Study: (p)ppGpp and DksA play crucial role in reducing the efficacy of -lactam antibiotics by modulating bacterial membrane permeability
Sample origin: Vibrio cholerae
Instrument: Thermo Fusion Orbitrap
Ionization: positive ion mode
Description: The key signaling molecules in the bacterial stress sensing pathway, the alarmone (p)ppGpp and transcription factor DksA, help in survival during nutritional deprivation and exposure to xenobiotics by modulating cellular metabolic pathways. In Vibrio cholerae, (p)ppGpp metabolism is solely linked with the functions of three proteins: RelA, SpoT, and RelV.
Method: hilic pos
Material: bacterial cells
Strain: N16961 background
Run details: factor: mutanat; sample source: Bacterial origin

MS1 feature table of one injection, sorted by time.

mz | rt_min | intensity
275.0751 | 2.83 | 3.6e4
221.1698 | 2.83 | 3.1e4
520.1901 | 2.83 | 1.6e4
143.1179 | 2.83 | 1.6e4
838.6432 | 2.83 | 9.7e3
815.7167 | 2.83 | 6.3e3
123.0918 | 2.83 | 5.4e3
286.3105 | 2.86 | 7.5e4
302.3054 | 2.86 | 7.1e4
318.2024 | 2.86 | 5.6e4
649.7473 | 2.86 | 1.6e4
647.7501 | 2.86 | 1.1e4
464.1741 | 2.86 | 1.1e4
418.2184 | 2.86 | 1.0e4
723.6797 | 2.86 | 9.3e3
707.7056 | 2.86 | 9.2e3
550.1760 | 2.86 | 7.3e3
167.0914 | 2.86 | 7.2e3
665.0759 | 2.89 | 6.4e4
409.9782 | 2.89 | 5.2e4
499.8847 | 2.89 | 5.2e4
168.0655 | 2.89 | 4.6e4
501.8820 | 2.89 | 4.3e4
649.1019 | 2.89 | 3.8e4
611.1463 | 2.89 | 3.6e4
566.1496 | 2.89 | 3.4e4
144.0656 | 2.89 | 3.4e4
320.1454 | 2.89 | 3.0e4
483.9108 | 2.89 | 3.0e4
485.9080 | 2.89 | 2.8e4
575.8146 | 2.89 | 2.5e4
452.9712 | 2.89 | 2.2e4
573.8173 | 2.89 | 2.1e4
559.8404 | 2.89 | 1.8e4
503.8795 | 2.89 | 1.7e4
557.8432 | 2.89 | 1.6e4
528.1939 | 2.89 | 1.5e4
246.0972 | 2.89 | 1.5e4
633.7733 | 2.89 | 1.5e4
284.0530 | 2.89 | 1.2e4
487.9054 | 2.89 | 1.1e4
394.0044 | 2.89 | 1.0e4
349.1970 | 2.89 | 1.0e4
320.0720 | 2.89 | 9.6e3
635.7704 | 2.89 | 9.5e3
561.8378 | 2.89 | 9.3e3
725.6769 | 2.89 | 8.6e3
510.9296 | 2.89 | 8.4e3
436.9972 | 2.89 | 8.4e3
162.0584 | 2.92 | 5.3e4
335.1580 | 2.92 | 1.2e4
651.7448 | 2.92 | 1.2e4
526.9039 | 2.92 | 1.0e4
413.2759 | 2.92 | 7.2e3
187.1263 | 2.92 | 6.3e3
359.2291 | 2.95 | 8.5e4
364.1364 | 2.95 | 6.3e4
328.2231 | 2.95 | 4.2e4
294.1448 | 2.95 | 2.2e4
298.1149 | 2.95 | 2.1e4
630.3823 | 2.95 | 2.0e4
397.1845 | 2.95 | 1.6e4
318.1911 | 2.95 | 1.3e4
272.1858 | 2.95 | 1.1e4
356.1581 | 2.95 | 1.0e4
306.1456 | 2.95 | 9.5e3
292.2200 | 2.95 | 8.2e3
819.7106 | 2.95 | 7.6e3
859.5699 | 2.95 | 7.4e3
798.7818 | 2.95 | 6.4e3
445.1202 | 2.95 | 5.8e3
346.2224 | 2.98 | 4.4e4
126.0663 | 2.98 | 3.1e4
237.1094 | 2.98 | 3.0e4
501.2821 | 2.98 | 1.6e4
486.5533 | 2.98 | 1.5e4
171.0279 | 2.98 | 1.3e4
324.1556 | 2.98 | 1.2e4
361.7124 | 2.98 | 1.0e4
392.2181 | 2.98 | 9.2e3
817.7138 | 2.98 | 8.6e3
413.3376 | 2.98 | 8.5e3
107.0704 | 2.98 | 7.5e3
640.4028 | 3.01 | 2.8e4
384.7721 | 3.01 | 1.4e4
389.2395 | 3.04 | 5.1e4
364.1868 | 3.04 | 3.6e4
231.1704 | 3.04 | 2.2e4
385.3426 | 3.04 | 2.2e4
342.1427 | 3.04 | 1.6e4
444.2818 | 3.04 | 1.3e4
202.1074 | 3.04 | 1.2e4
494.2281 | 3.06 | 7.2e4
446.2609 | 3.06 | 5.7e4
274.1761 | 3.06 | 4.9e4
457.2479 | 3.06 | 4.8e4
525.2435 | 3.06 | 4.5e4
399.2602 | 3.06 | 3.7e4
416.2506 | 3.06 | 3.7e4
150.1125 | 3.06 | 3.5e4
460.2767 | 3.06 | 3.2e4
334.1973 | 3.06 | 3.2e4
657.3933 | 3.06 | 2.6e4
443.2865 | 3.06 | 2.5e4
429.2708 | 3.06 | 2.4e4
430.2661 | 3.06 | 2.1e4
383.1692 | 3.06 | 2.0e4
295.0458 | 3.06 | 1.7e4
572.3404 | 3.06 | 1.1e4
490.2869 | 3.06 | 1.0e4
132.1019 | 3.06 | 8.7e3
116.0707 | 3.06 | 7.3e3
276.1554 | 3.09 | 7.1e4
320.1817 | 3.09 | 5.8e4
314.2074 | 3.09 | 5.6e4
260.1605 | 3.09 | 5.5e4
331.1977 | 3.09 | 5.5e4
170.1036 | 3.09 | 5.2e4
95.0241 | 3.09 | 4.8e4
456.2817 | 3.09 | 4.4e4
330.2024 | 3.09 | 3.9e4
425.2759 | 3.09 | 3.2e4
486.2921 | 3.09 | 2.8e4
316.1867 | 3.09 | 2.3e4
503.2824 | 3.09 | 2.3e4
526.2551 | 3.09 | 2.2e4
415.1015 | 3.09 | 1.9e4
385.2446 | 3.09 | 1.7e4
223.0536 | 3.09 | 1.5e4
415.2552 | 3.09 | 1.5e4
111.9798 | 3.09 | 1.5e4
350.1712 | 3.09 | 1.4e4
601.3556 | 3.09 | 1.4e4
402.2342 | 3.09 | 1.2e4
260.1856 | 3.09 | 1.2e4
502.2437 | 3.09 | 8.0e3
611.1846 | 3.09 | 7.5e3
218.1539 | 3.09 | 5.8e3
377.1456 | 3.12 | 8.2e4
244.2635 | 3.12 | 6.7e4
300.1918 | 3.12 | 5.6e4
361.2082 | 3.12 | 5.0e4
567.2774 | 3.12 | 4.7e4
242.2843 | 3.12 | 3.3e4
254.9669 | 3.12 | 2.3e4
459.2812 | 3.12 | 2.2e4
320.2949 | 3.12 | 1.8e4
387.3218 | 3.12 | 1.2e4
323.0388 | 3.15 | 7.3e4
153.0407 | 3.15 | 5.3e4
291.2278 | 3.15 | 4.9e4
360.9947 | 3.15 | 4.8e4
396.1262 | 3.15 | 3.5e4
361.1394 | 3.15 | 2.7e4
353.2224 | 3.15 | 2.7e4
205.1183 | 3.15 | 2.2e4
112.0643 | 3.15 | 2.1e4
228.2321 | 3.15 | 2.0e4
394.1974 | 3.15 | 1.7e4
490.2649 | 3.15 | 1.6e4
214.2530 | 3.15 | 1.6e4
207.9651 | 3.15 | 1.4e4
223.1329 | 3.15 | 1.2e4
360.2130 | 3.15 | 1.1e4
151.0034 | 3.15 | 1.1e4
223.1248 | 3.15 | 9.9e3
135.0666 | 3.15 | 6.9e3
165.1135 | 3.15 | 5.4e3
617.1973 | 3.15 | 5.3e3
248.0890 | 3.18 | 2.5e4
575.3188 | 3.18 | 2.5e4
297.8715 | 3.18 | 2.0e4
112.0398 | 3.18 | 2.0e4
112.0616 | 3.18 | 1.9e4
223.9389 | 3.18 | 1.6e4
521.6667 | 3.18 | 1.5e4
299.8689 | 3.18 | 1.4e4
610.1844 | 3.18 | 1.3e4
223.0627 | 3.18 | 1.0e4
375.7988 | 3.18 | 9.1e3
448.2542 | 3.18 | 8.1e3
318.3003 | 3.18 | 8.1e3
69.0449 | 3.18 | 8.0e3
256.2635 | 3.18 | 7.8e3
116.0165 | 3.18 | 7.6e3
381.2173 | 3.18 | 6.2e3
199.2056 | 3.18 | 5.6e3
130.1591 | 3.21 | 8.6e4
187.9623 | 3.21 | 6.6e4
262.7580 | 3.21 | 4.7e4
260.7608 | 3.21 | 4.4e4
336.6905 | 3.21 | 4.1e4
192.1746 | 3.21 | 3.4e4
112.0363 | 3.21 | 3.1e4
171.9884 | 3.21 | 3.1e4
112.0655 | 3.21 | 3.1e4
139.9147 | 3.21 | 2.6e4
281.2587 | 3.21 | 2.3e4
287.7798 | 3.21 | 1.9e4
213.8471 | 3.21 | 1.9e4
